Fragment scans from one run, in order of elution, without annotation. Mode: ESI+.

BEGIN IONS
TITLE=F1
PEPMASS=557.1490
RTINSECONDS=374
80.9493 74
132.9867 79
182.8713 95
226.9434 86
256.2597 77
257.2434 95
258.8025 79
265.1513 70
265.7477 98
306.8972 72
338.9243 86
339.1967 77
343.0032 98
369.1915 100
371.0885 77
414.9776 77
418.9053 86
554.5137 81
END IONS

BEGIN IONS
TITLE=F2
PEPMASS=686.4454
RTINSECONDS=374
208.9108 57
265.0522 63
281.1829 73
293.9161 69
300.2485 49
342.8136 57
344.7787 63
393.8534 55
423.0912 57
431.2505 65
468.9381 51
478.7458 69
509.6794 67
515.9557 59
619.5435 51
624.1379 65
683.4354 100
683.5341 59
END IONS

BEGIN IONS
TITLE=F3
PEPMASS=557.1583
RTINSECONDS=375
80.9475 54
107.9704 98
207.9558 90
213.9822 81
285.8079 77
311.1269 56
323.8982 81
345.7429 73
345.7721 75
354.9796 54
359.8063 98
369.7947 52
391.3000 88
436.9906 100
444.8759 96
454.7667 71
473.2653 69
501.3901 52
END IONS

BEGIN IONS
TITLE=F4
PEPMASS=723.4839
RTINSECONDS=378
356.9731 2
366.8765 3
373.7245 3
383.1406 3
399.1649 2
426.8405 3
439.2044 5
496.2650 3
552.3246 4
607.3857 9
663.4547 15
664.4594 10
665.4539 3
685.4374 100
686.4457 26
687.4580 7
699.0027 3
721.4808 5
END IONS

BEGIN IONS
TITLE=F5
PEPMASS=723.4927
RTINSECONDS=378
184.8926 3
439.1993 7
440.2093 3
445.8167 4
468.7364 3
495.2715 6
496.2766 3
551.3256 11
552.3268 4
607.3886 7
608.3830 4
663.4519 15
664.4611 3
664.4847 5
665.4443 3
685.4364 100
686.4381 42
687.4359 5
END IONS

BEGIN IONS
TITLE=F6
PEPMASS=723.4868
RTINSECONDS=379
440.2085 3
551.3196 6
552.3355 5
607.3900 15
608.4008 2
663.4502 12
664.4611 6
685.4349 100
686.4412 32
687.4428 6
END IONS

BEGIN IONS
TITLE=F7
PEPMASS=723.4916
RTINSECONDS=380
197.0235 2
383.1417 3
439.2034 2
440.2025 2
495.2696 6
551.3311 9
607.3868 7
608.3962 4
609.4003 2
663.4546 19
664.4492 9
685.4378 100
686.4425 35
687.4423 5
END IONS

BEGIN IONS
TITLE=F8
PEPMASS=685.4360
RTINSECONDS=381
665.4866 1
685.4374 100
END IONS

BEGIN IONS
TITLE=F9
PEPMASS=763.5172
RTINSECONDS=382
101.0725 100
117.9607 8
243.0171 8
286.8394 9
353.2690 8
422.7392 9
442.0698 11
468.8235 8
505.0078 9
533.6216 8
572.3209 11
605.7070 11
637.8755 9
647.1911 10
647.5496 12
663.4579 8
716.5915 9
763.5086 15
END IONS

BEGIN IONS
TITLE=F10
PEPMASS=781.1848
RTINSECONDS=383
82.9460 6
124.0866 6
176.0652 5
182.0877 7
196.8725 5
224.0648 13
225.0401 6
237.1347 6
371.1068 6
372.1009 9
373.0974 6
381.2394 6
445.1090 8
486.7749 8
504.1247 11
616.8389 7
769.7769 7
781.1869 100
END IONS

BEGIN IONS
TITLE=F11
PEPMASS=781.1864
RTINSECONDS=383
207.0315 4
225.0429 3
226.0691 4
281.8562 3
286.0108 4
298.0953 4
342.7743 4
355.0780 9
356.0644 6
359.0271 3
360.0348 4
371.0953 10
372.1039 8
373.0813 4
431.0824 5
447.1190 6
778.2455 4
781.1935 100
END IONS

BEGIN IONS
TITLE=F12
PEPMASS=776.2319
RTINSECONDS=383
150.0494 12
223.0625 42
281.0464 28
285.0039 18
286.0118 11
297.0926 21
299.0617 29
300.0594 17
301.0592 14
341.0244 13
355.0688 89
356.0695 37
357.0659 21
371.1009 100
372.1041 25
429.0887 46
431.0849 12
445.1299 18
END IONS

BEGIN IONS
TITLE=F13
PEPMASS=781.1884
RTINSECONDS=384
124.0817 3
225.0642 3
256.8225 2
297.0826 3
299.0699 3
341.0134 2
355.0718 7
356.0752 5
371.1080 8
372.1010 6
373.1074 5
432.0880 2
445.1149 3
447.1141 6
448.1149 3
503.1081 3
521.1229 2
781.1870 100
END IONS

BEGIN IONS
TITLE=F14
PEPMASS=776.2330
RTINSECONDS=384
167.0583 14
223.0628 46
297.0901 22
299.0575 21
301.0620 19
355.0676 100
356.0643 25
357.0637 18
361.0235 17
371.1003 96
372.0987 15
373.1042 22
429.0926 31
430.0964 15
445.1223 50
446.1204 18
503.1110 16
504.1154 16
END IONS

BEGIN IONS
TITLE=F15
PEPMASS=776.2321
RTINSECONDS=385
266.9927 35
267.9970 36
281.0501 46
297.0816 24
299.0581 84
355.0712 100
356.0714 44
357.0616 42
359.0310 20
371.1024 100
372.0981 65
373.0963 47
429.0853 44
430.0893 26
445.1216 94
446.1386 21
504.1101 28
519.1393 22
END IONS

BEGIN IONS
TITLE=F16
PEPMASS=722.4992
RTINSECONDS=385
82.9479 3
326.1055 3
388.7084 3
415.1049 3
495.2797 5
551.3311 7
607.3556 3
607.3965 11
608.3892 4
608.4343 3
663.4548 30
664.4543 10
665.4440 6
685.4349 100
686.4379 23
687.4304 4
704.4412 3
719.6634 3
END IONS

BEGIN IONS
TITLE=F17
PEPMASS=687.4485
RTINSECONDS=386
685.4373 100
687.4462 13
END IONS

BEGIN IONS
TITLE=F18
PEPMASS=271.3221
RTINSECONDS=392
82.9478 56
154.0842 58
200.0868 53
254.2471 100
271.3229 47
END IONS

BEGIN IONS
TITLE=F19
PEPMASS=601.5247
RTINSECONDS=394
146.9419 11
179.0126 14
182.9006 12
191.0279 17
213.0033 18
272.8426 10
291.8689 10
337.9566 12
344.7489 13
374.7961 14
425.2203 11
465.8665 10
471.7220 10
561.1107 11
567.2435 11
572.3535 13
599.4370 13
601.5300 100
END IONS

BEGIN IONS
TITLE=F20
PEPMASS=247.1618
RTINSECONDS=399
80.9475 14
124.0863 100
125.0876 6
162.0103 5
163.9685 13
175.0352 7
189.1141 5
190.1255 6
203.1159 6
203.1378 4
206.1461 6
END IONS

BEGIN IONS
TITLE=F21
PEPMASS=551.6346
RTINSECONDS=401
80.9484 9
123.0435 11
136.0458 9
184.9761 7
190.9048 14
206.8954 14
223.0995 6
254.8278 10
273.0943 11
298.3498 26
312.7608 7
319.7649 6
325.0155 10
364.3387 7
392.0771 8
548.3012 8
549.6205 9
551.6278 100
END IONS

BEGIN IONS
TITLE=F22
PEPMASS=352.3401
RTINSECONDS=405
75.0276 9
80.9490 9
82.9427 7
83.0876 11
85.0493 9
90.9738 8
101.0768 8
119.0892 9
127.0973 7
129.1141 17
151.0993 8
162.1316 9
167.1777 7
180.8746 10
209.1914 8
216.9193 8
329.3200 100
330.3270 11
END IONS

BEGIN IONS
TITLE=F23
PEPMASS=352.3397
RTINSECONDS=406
75.0311 9
87.0669 8
99.0975 12
105.0731 19
117.1017 9
139.1450 11
147.1210 8
161.1410 8
171.1568 8
188.9373 8
217.1929 9
245.2377 8
329.3221 94
330.3290 24
331.3230 11
332.3528 10
347.3420 9
352.3397 100
END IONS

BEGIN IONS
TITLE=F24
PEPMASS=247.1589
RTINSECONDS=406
80.9461 10
107.0614 12
124.0875 100
125.0903 8
148.0794 4
165.1128 7
189.1129 7
END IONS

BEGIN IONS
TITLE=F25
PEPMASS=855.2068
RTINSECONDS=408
223.0619 9
225.0473 4
297.0856 7
299.0782 12
355.0714 10
356.0687 9
357.0728 7
371.1010 9
372.1017 7
373.0923 5
375.0905 7
429.0926 5
447.1438 4
448.1236 5
521.1293 7
597.9902 4
852.2453 5
855.2057 100
END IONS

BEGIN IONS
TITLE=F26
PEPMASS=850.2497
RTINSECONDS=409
196.8618 10
223.0644 25
225.0396 8
281.0526 20
285.0083 12
297.0770 14
299.0597 16
327.1786 9
355.0683 70
357.0670 15
371.1005 100
372.0959 22
373.0986 30
429.0767 9
431.0841 9
445.1193 28
503.1131 9
850.2582 13
END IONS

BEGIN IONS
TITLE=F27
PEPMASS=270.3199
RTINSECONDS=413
80.9432 83
175.0128 89
184.2031 100
184.8878 44
230.1439 78
END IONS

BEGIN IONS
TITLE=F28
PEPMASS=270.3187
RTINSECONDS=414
109.0023 10
186.2184 9
227.1509 7
235.1075 6
264.8849 8
270.3155 100
END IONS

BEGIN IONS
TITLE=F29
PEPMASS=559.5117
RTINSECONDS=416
80.9504 17
82.9458 9
98.9184 9
135.0007 9
184.8886 9
189.0033 9
193.0432 8
213.9803 8
225.0078 10
233.9990 8
255.0272 11
309.1462 8
401.9168 9
437.1987 10
441.2033 8
501.3047 10
557.4276 18
559.5167 100
END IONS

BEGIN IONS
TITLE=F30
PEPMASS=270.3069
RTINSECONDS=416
80.9513 50
158.1907 85
184.2044 59
187.2235 93
209.0193 61
254.2546 100
265.0535 63
END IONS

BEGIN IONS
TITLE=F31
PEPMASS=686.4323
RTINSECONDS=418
174.1345 14
196.8631 30
211.1522 12
216.9310 17
234.9768 12
286.8313 19
342.8744 12
352.8781 13
353.2716 11
358.8202 15
364.9843 15
447.7545 16
467.0999 11
517.9053 16
519.2004 14
605.3587 15
647.3649 12
686.4352 100
END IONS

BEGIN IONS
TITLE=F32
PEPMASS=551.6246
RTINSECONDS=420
80.9497 6
91.0549 8
137.0572 18
140.9034 8
178.1243 7
201.0134 7
213.0718 8
236.8810 7
298.3147 7
307.8293 9
343.9991 7
348.9889 9
437.2003 13
438.2016 7
481.0160 10
488.7075 8
549.6310 10
551.6284 100
END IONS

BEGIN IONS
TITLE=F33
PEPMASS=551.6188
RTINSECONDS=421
119.0906 95
175.0885 71
191.0668 71
215.1015 71
216.9227 92
218.9231 71
229.9142 92
238.9534 79
243.0818 79
309.9528 84
324.0643 74
381.2937 87
437.1934 100
439.9531 74
480.0317 97
488.2639 74
522.0415 79
548.4465 79
END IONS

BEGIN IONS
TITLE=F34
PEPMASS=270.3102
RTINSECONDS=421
80.9527 8
140.0719 7
186.2202 7
208.0103 8
211.1464 5
225.0122 10
270.3136 100
END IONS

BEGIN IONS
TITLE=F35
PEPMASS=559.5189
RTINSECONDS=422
80.9471 81
123.0848 94
133.1036 92
225.8860 86
305.0624 86
312.7828 83
335.9645 100
390.7974 97
392.6846 89
398.9450 81
414.9488 92
435.0277 83
438.1985 92
445.1277 86
452.1253 86
456.9547 83
488.0417 89
534.7725 100
END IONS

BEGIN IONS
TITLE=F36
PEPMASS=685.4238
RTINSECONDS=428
80.9486 38
123.0517 51
187.9971 47
237.9120 39
255.9325 59
276.8109 100
284.8585 39
342.7736 44
365.0810 38
385.9604 42
423.1938 41
459.3152 39
497.0035 48
547.0380 71
569.3818 38
601.9625 39
680.3005 51
683.4443 46
END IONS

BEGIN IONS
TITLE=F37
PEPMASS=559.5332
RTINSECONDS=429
135.0575 58
136.0477 51
175.9521 54
205.0232 53
226.9494 100
253.1049 56
268.7739 64
328.8560 93
372.9741 58
375.1381 49
393.8996 75
427.2989 54
442.9648 47
517.1254 41
523.2540 47
555.3608 51
556.4883 41
557.3474 56
END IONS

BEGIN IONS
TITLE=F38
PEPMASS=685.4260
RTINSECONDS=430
107.9691 92
138.9075 67
251.1393 65
256.8235 63
270.8583 65
280.1907 87
310.8992 60
352.8983 56
400.8399 58
402.0209 60
410.8513 77
417.9395 67
430.0818 65
463.0411 56
470.8261 58
570.3893 100
664.9520 60
683.4278 69
END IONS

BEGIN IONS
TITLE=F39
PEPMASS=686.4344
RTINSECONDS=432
120.9845 73
147.0517 61
149.0437 66
188.9525 59
216.9196 59
252.8931 57
326.9161 50
331.1139 61
407.7275 61
411.7621 66
414.8779 57
416.8609 70
474.1666 59
523.1433 50
569.3920 100
581.9761 50
683.4516 59
684.4427 52
END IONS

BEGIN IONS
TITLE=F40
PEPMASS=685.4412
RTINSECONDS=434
111.0787 4
145.9569 4
173.0791 4
216.9274 3
254.8270 4
264.1577 3
302.8080 3
349.8293 3
372.9594 4
380.6879 4
429.0988 5
494.9394 3
501.2099 3
617.0137 4
644.4225 4
674.7877 3
683.2693 3
685.4395 100
END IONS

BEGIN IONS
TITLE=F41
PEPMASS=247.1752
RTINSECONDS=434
107.9662 5
124.0869 100
125.0900 5
148.0908 8
149.0900 7
189.1171 6
204.1366 8
206.1456 7
218.8950 9
END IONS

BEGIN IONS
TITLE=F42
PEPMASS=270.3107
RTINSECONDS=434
115.9667 26
146.0716 26
189.1158 40
193.9948 46
254.2415 100
265.9833 64
END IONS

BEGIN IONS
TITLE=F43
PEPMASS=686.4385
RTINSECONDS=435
80.9507 7
218.9310 7
239.0965 8
247.9014 8
266.9954 7
274.8878 7
290.9639 7
333.1995 8
341.2000 7
373.8957 9
386.8157 7
393.0073 8
429.0940 7
450.9124 9
549.9207 7
640.2662 12
683.4247 10
686.4350 100
END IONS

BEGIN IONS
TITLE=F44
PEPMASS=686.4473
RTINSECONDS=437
80.9486 11
90.9801 11
158.9684 13
226.9470 20
229.0639 13
257.9534 11
274.8806 12
280.9752 11
348.8583 13
353.2660 12
399.0320 12
435.8132 13
451.0126 13
452.7576 10
641.5035 11
682.7307 11
683.3146 11
686.4445 100
END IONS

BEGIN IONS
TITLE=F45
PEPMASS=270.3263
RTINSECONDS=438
82.9464 100
148.0855 72
186.2194 56
227.0852 48
END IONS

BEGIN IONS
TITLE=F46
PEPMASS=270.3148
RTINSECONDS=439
80.9495 17
102.1301 13
156.9954 4
186.2277 12
187.2174 13
213.1092 11
243.1688 8
255.2521 8
270.3179 100
END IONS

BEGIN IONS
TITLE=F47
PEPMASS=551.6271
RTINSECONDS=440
82.9430 12
125.0954 15
184.8884 14
192.9078 12
198.8754 15
206.8857 15
216.9214 12
256.8170 12
296.3443 12
298.3438 23
299.1302 11
324.9886 11
327.1382 11
352.8952 11
381.2942 11
432.9497 18
549.1047 12
551.6287 100
END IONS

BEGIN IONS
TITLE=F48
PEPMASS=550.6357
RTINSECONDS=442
80.9498 4
90.9761 12
120.9880 5
190.0494 5
210.8891 5
216.9144 5
218.9154 5
268.9585 5
294.9438 6
296.2509 5
296.3290 5
298.3503 20
299.3550 16
310.8361 5
354.8894 6
408.8421 5
548.9874 8
550.6309 100
END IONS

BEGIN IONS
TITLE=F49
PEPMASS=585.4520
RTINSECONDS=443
80.9478 85
158.9630 73
218.9148 73
247.1098 75
280.9641 87
290.8338 69
294.9361 69
297.9413 73
308.9689 71
385.1906 83
402.7320 60
448.7570 100
457.2778 77
511.6982 65
546.9736 73
548.9586 60
582.0884 62
583.2392 58
END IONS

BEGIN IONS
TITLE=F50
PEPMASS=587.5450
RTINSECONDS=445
90.9810 18
107.9655 19
132.9893 28
160.9651 16
184.8881 16
198.8627 18
206.8963 34
216.9231 35
226.9557 37
357.1526 18
384.8493 22
448.7813 16
451.9077 17
453.2261 18
470.0399 17
538.9217 17
548.6025 17
585.4465 100
END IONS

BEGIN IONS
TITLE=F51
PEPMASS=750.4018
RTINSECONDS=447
200.9581 15
216.8971 12
216.9248 25
226.9615 11
269.0962 12
352.8040 12
352.8851 22
371.1828 14
394.8683 14
450.7655 13
478.8503 11
631.4584 13
680.7260 11
709.3788 100
710.3810 46
711.3888 31
712.3784 32
748.5164 17
END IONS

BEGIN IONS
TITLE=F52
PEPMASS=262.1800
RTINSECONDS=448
128.9507 7
145.1042 7
161.0939 16
175.1129 8
179.1059 12
180.1107 6
205.1211 7
217.1622 7
218.1607 4
262.1823 100
END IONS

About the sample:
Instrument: maXis
Run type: blank
Study: DrugMetabolism
